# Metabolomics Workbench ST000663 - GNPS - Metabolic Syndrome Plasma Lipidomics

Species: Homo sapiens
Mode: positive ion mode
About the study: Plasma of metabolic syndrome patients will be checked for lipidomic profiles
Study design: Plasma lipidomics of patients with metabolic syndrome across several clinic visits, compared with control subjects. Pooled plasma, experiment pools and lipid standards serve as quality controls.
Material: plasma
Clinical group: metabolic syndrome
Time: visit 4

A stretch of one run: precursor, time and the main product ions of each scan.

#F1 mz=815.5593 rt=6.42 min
strong (>30%): 815.5583
medium (5-30%): 184.0731 478.3288 504.3442 526.3198 630.5530 649.5322
weak (<5%): 219.1725 502.2998 502.3328 528.3483 550.3312 601.5047 625.5161 674.4172 674.4472 785.5945 798.5415 806.5814 808.5667 808.6088 809.5741

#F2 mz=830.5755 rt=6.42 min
strong (>30%): 830.5651
medium (5-30%): 184.0732 647.5023 771.4934 808.5890 809.5807
weak (<5%): 146.9825 489.2339 526.3352 625.5050 772.6016 784.5684 785.5807 808.5604

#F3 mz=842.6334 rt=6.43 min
strong (>30%): 784.5826
medium (5-30%): 184.0729
weak (<5%): 659.4936 783.4910 783.5745 834.6030

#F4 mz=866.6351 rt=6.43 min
strong (>30%): 808.5799
medium (5-30%): 184.0741 866.6282
weak (<5%): 528.3381

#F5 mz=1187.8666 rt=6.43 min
strong (>30%): 784.5828 785.5793 806.5610 808.5836
medium (5-30%): 184.0734 758.5634 759.5797 772.5810 773.5854 782.5643 783.5748 786.5977 797.5923 807.5724 809.5873 1187.8622
weak (<5%): 747.5688 748.4972 760.5786 787.6132 798.5933 810.5776

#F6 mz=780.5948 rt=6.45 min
strong (>30%): 184.0729 758.5656 759.5716
medium (5-30%): 639.5223 721.4681
weak (<5%): 124.9991 146.9816 185.0794 597.4778 625.5154 625.5319 637.4700 638.5109 778.0706

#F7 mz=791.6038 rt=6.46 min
strong (>30%): 184.0729 650.5193
medium (5-30%): 185.0760 606.5506 649.5162
weak (<5%): 551.3276 605.5468

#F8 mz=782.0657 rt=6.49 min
strong (>30%): 184.0747
medium (5-30%): 759.5728 760.5775 782.0671
weak (<5%): 86.0983 125.0021 185.0777 570.5237 598.4810 626.5063 626.5296 640.5280 647.4835 722.4794 731.6052 732.6098 754.5923 758.5695 761.5694 763.6108 772.5844 773.5911

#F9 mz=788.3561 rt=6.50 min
strong (>30%): 184.0743 772.5833 773.5851 774.5879 784.5809 785.5868 786.5891
medium (5-30%): 185.0784 186.0787 766.5710
weak (<5%): 86.0982 125.0004 187.0831 729.4862 767.5812 768.5762

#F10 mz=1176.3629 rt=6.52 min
strong (>30%): 784.5802
medium (5-30%): 184.0744 766.5728 767.5748 768.5824 785.5864 808.5826 809.5912 1176.3545
weak (<5%): 731.5999 732.6100 734.5682 735.5643 742.5804 758.5697 759.5695 772.5864 786.5876 792.5775 796.5732 798.5968 810.5914

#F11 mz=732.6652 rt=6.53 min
strong (>30%): 184.0732 185.0761
medium (5-30%): 124.9998 714.5952
weak (<5%): 86.0978 730.2541

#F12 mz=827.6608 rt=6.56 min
strong (>30%): 184.0742 827.6611
medium (5-30%): 463.3269 768.5868 769.5862 769.6147 810.6071
weak (<5%): 124.9979 184.0950 185.0745 262.2557 465.3465 751.5802 808.5660 809.6488

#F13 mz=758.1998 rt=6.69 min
strong (>30%): 184.0739
weak (<5%): 86.0976 124.9999 739.6085

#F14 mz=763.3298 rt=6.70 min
strong (>30%): 184.0731
medium (5-30%): 185.0762 186.0777
weak (<5%): 86.0977 124.9997 760.1563

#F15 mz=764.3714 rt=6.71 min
strong (>30%): 184.0725 185.0770
medium (5-30%): 186.0782 579.5347 760.5785 761.5898
weak (<5%): 86.0977 125.0010 187.0815 623.4999 749.5906 750.5912 761.1608

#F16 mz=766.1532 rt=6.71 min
strong (>30%): 184.0736 185.0753 186.0788 580.5389 625.5184
medium (5-30%): 187.0800 187.0935 188.0833 341.2962 577.5314 579.5424 624.5135
weak (<5%): 71.0884 86.0981 125.0030 189.0826 504.3557 760.5768 764.5911

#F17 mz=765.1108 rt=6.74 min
strong (>30%): 184.0729 185.0760 186.0765 579.5321
medium (5-30%): 187.0808
weak (<5%): 125.0008 580.5167 580.5416 623.5010

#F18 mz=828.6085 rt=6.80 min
strong (>30%): 828.6047
medium (5-30%): 184.0732 810.5880 811.5939
weak (<5%): 770.5945 810.6355 812.6050 825.9413

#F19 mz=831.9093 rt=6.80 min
strong (>30%): 184.0738 810.5983 811.6015
weak (<5%): 185.0764 812.6047

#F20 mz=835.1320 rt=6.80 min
strong (>30%): 184.0738
weak (<5%): 86.0984 125.0005 831.9169

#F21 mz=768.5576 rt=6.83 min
strong (>30%): 184.0731 627.5321
weak (<5%): 124.9997 528.3478 766.0807

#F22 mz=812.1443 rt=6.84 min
strong (>30%): 184.0732
medium (5-30%): 125.0001 185.0762 808.9946
weak (<5%): 86.0978 525.3729 810.5991

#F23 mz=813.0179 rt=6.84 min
strong (>30%): 184.0732 185.0762
medium (5-30%): 125.0000 186.0776 809.9897
weak (<5%): 86.0977 525.3739 526.3749

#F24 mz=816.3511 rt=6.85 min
strong (>30%): 184.0734 786.5974 787.6012 810.5939 811.5956
medium (5-30%): 185.0751 186.0776 812.5959
weak (<5%): 125.0005 528.3275 804.6537 810.5354 811.5527 812.6249

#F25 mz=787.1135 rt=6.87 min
strong (>30%): 184.0736
medium (5-30%): 125.0002 784.0769
weak (<5%): 86.0981 166.0624 185.0751 502.3263 506.3583 524.3702 603.5311

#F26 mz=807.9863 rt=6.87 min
strong (>30%): 184.0737 786.5991 787.6023
weak (<5%): 125.0003 185.0765 788.6043

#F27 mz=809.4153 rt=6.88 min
strong (>30%): 184.0726 787.6021 788.6033 789.6078
medium (5-30%): 185.0768 186.0782 786.5997 790.6085
weak (<5%): 86.0975 124.9996 187.0895 603.5414 625.5167 626.5257 749.5048 750.5086 791.6443

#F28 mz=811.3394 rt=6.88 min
strong (>30%): 184.0735
medium (5-30%): 185.0760
weak (<5%): 86.0979 125.0003 524.3702 808.0007 808.9948

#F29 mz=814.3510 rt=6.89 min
strong (>30%): 184.0729 185.0762
medium (5-30%): 124.9997 186.0766
weak (<5%): 86.0974 187.0851 774.5903 786.6071 799.6016 810.5946 811.6064 812.5985

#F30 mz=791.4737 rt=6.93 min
strong (>30%): 184.0734 185.0765 186.0788 777.5948
medium (5-30%): 187.0827 606.5529 651.5375 775.6053 776.5966 786.6239 787.6055 788.6141 789.6030
weak (<5%): 86.0966 166.0691 652.5363 776.6282 777.6402 788.6483

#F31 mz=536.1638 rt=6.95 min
strong (>30%): 281.0516 503.1067 536.1649
medium (5-30%): 147.0660 149.0454 221.0837 265.0207 299.0630 326.9666 341.0183 415.0369 519.1382
weak (<5%): 73.0489 207.0339 223.0643 225.0436 239.0963 297.0832 324.9836 344.9748 355.0700 359.0301

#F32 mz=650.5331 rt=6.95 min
strong (>30%): 339.2894 615.4946 633.5012 650.5273
weak (<5%): 69.0802 133.1016 217.1979 235.2025 247.2386 265.2545 277.2284 337.2731 351.2525 369.3586 381.3026 570.4431

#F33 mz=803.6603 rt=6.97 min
strong (>30%): 803.6546
medium (5-30%): 184.0735 786.6030
weak (<5%): 185.0755 388.2885 413.2664 416.2886 437.3091 465.3415 662.5532 743.5549 743.5757 745.5900 774.6049 775.5907 785.6363 787.6082 788.6069 801.0815

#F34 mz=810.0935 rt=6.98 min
strong (>30%): 184.0738
weak (<5%): 86.0984 125.0005 626.5192 750.5032 786.6016 787.5975 791.6335 807.9937 808.5793

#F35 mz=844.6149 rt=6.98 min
strong (>30%): 786.5964
medium (5-30%): 184.0737
weak (<5%): 784.5071

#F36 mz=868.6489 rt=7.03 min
strong (>30%): 810.5998
medium (5-30%): 184.0725 868.6359
weak (<5%): 683.5882 765.4533 806.5162 807.4819 808.4852 808.5126

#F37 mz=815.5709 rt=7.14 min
strong (>30%): 184.0735 185.0764
medium (5-30%): 186.0778
weak (<5%): 812.6194 813.6349

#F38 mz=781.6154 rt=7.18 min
strong (>30%): 781.6143
medium (5-30%): 598.5563 722.5444
weak (<5%): 184.0728 492.3404 759.6262 762.5921 763.6112 779.1310

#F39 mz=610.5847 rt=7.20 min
strong (>30%): 311.2584 338.2809 575.4963
medium (5-30%): 59.0634 264.2369 299.0639 312.2619 313.2660 313.2845 337.2694 339.2797 435.3708 574.5043 593.5030
weak (<5%): 165.0924 221.0869 266.9970 337.2549 337.2889 341.2832 355.0655 573.5170

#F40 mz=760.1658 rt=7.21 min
strong (>30%): 184.0738
weak (<5%): 86.0981 125.0000 741.6252

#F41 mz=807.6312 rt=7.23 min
strong (>30%): 807.6288
medium (5-30%): 184.0744 624.5663 748.5615
weak (<5%): 185.0776 504.3376 504.3661 506.3742 579.5321 666.5458 666.5648 748.6317 759.6385 785.6463 788.6084

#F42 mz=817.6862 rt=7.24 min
strong (>30%): 817.6760
medium (5-30%): 184.0741 759.6345
weak (<5%): 185.0781 465.3346 638.6292 758.5043 758.5324 758.5825 759.5535 759.5878 762.6229 788.0885 788.6192 789.6594 790.6055 799.6770 800.6597 812.6183 815.0558

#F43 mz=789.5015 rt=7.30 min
strong (>30%): 184.0744
medium (5-30%): 185.0773
weak (<5%): 125.0006 787.0842

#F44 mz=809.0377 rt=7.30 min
strong (>30%): 184.0738 749.5611 788.6117
medium (5-30%): 580.5366 625.5636
weak (<5%): 185.0797 624.5657 721.5608 748.5261 748.5786 789.5990 789.6194

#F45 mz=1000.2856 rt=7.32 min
strong (>30%): 1000.2818
medium (5-30%): 355.0704 356.0716 357.0687 371.1008 372.1045 373.1016 429.0881 431.0943 445.1181 965.2560
weak (<5%): 281.0468 297.0878 299.0563 341.0188 430.0909 446.1213 447.1207 503.1041 504.1022 520.1336 965.2175

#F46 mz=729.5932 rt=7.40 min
strong (>30%): 337.2736 338.2764 392.2905 393.2961 588.5412
medium (5-30%): 339.2897 340.2926 390.2757 461.2799 587.5385 711.5509
weak (<5%): 184.0728 294.3146 295.3187 307.2943 308.3021 460.2875

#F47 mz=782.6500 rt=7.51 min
strong (>30%): 184.0731 602.5842 764.6350
medium (5-30%): 262.2534 584.5740 620.5959 641.5792
weak (<5%): 264.2645 599.5135

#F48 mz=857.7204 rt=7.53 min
strong (>30%): 799.6658
medium (5-30%): 184.0730
weak (<5%): 797.6470

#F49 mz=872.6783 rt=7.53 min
strong (>30%): 814.6251
medium (5-30%): 184.0726
weak (<5%): 219.1744 220.1785 575.5159 687.6306 813.5444 813.5744 842.6343

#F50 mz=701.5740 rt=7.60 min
strong (>30%): 701.5748
medium (5-30%): 59.0628 184.0727
weak (<5%): 383.3253 386.2959 615.4932

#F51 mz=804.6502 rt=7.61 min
strong (>30%): 804.6405
medium (5-30%): 184.0740 413.2669 414.2701
weak (<5%): 185.0760 186.0798 446.3373 598.5997 621.4828 621.5203 621.6121 663.5577 745.4844 746.5989 787.6604 799.6636 799.6885 800.6662

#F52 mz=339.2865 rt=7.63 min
strong (>30%): 158.9972 339.2855
medium (5-30%): 95.0915 98.9772 107.0850 114.9638 159.0341 180.9760 219.0135 219.0585
weak (<5%): 96.9515 116.9875 137.1341 139.1137 177.0071

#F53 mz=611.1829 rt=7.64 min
strong (>30%): 575.4993 611.1824
medium (5-30%): 221.0831 281.0493 311.2574 313.2744 337.2726 339.2883 355.0694 356.0697 576.5094
weak (<5%): 222.0849 266.9970 267.9984 282.0524 285.0069 400.9879 401.9842 415.0342 416.0362 490.0509 593.5106

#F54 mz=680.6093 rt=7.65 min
strong (>30%): 607.3900 663.4514
medium (5-30%): 495.2647 551.3275
weak (<5%): 383.1410 439.2014

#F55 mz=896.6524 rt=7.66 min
strong (>30%): 896.6602
medium (5-30%): 713.5936 776.5930 836.6554 836.6826 837.5711 838.6251
weak (<5%): 844.6362 844.6670

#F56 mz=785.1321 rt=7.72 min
strong (>30%): 184.0714
medium (5-30%): 124.9975 622.6170

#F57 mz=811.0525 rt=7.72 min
strong (>30%): 184.0732 627.5834 751.5803
medium (5-30%): 626.5809 750.5859
weak (<5%): 587.5997 750.5529 808.0359

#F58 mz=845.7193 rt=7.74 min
strong (>30%): 787.6628
medium (5-30%): 184.0743 845.7174
weak (<5%): 769.6541

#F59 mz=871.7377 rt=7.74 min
strong (>30%): 813.6833
medium (5-30%): 184.0732 871.7324
weak (<5%): 811.6531

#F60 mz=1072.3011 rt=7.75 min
strong (>30%): 1072.3010
medium (5-30%): 355.0695 371.0994 429.0867 445.1184 1037.2745
weak (<5%): 221.0823 266.9925 281.0498 299.0681 341.0107 341.0258 359.0319 503.0839 503.1086 503.1209 519.1429 519.1564 577.1414 663.4478 814.6649 1037.2341

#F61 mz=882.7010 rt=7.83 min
strong (>30%): 824.6505
medium (5-30%): 184.0722 882.6962
weak (<5%): 822.0012 822.5059

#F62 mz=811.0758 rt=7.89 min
strong (>30%): 264.2690 630.6161 792.6672
medium (5-30%): 184.0735 612.6054 648.6256
weak (<5%): 252.2676 282.2796 600.6013 614.6262 627.5883 751.5807

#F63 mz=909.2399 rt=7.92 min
strong (>30%): 850.6691 909.2358
medium (5-30%): 184.0735 341.0184 355.0682 356.0716 371.0964 372.1025 429.0865 430.0788
weak (<5%): 281.0519 282.0530 373.0800 430.3438 445.1214 445.1420 446.1326 490.3554 790.6791 836.6895 851.6810
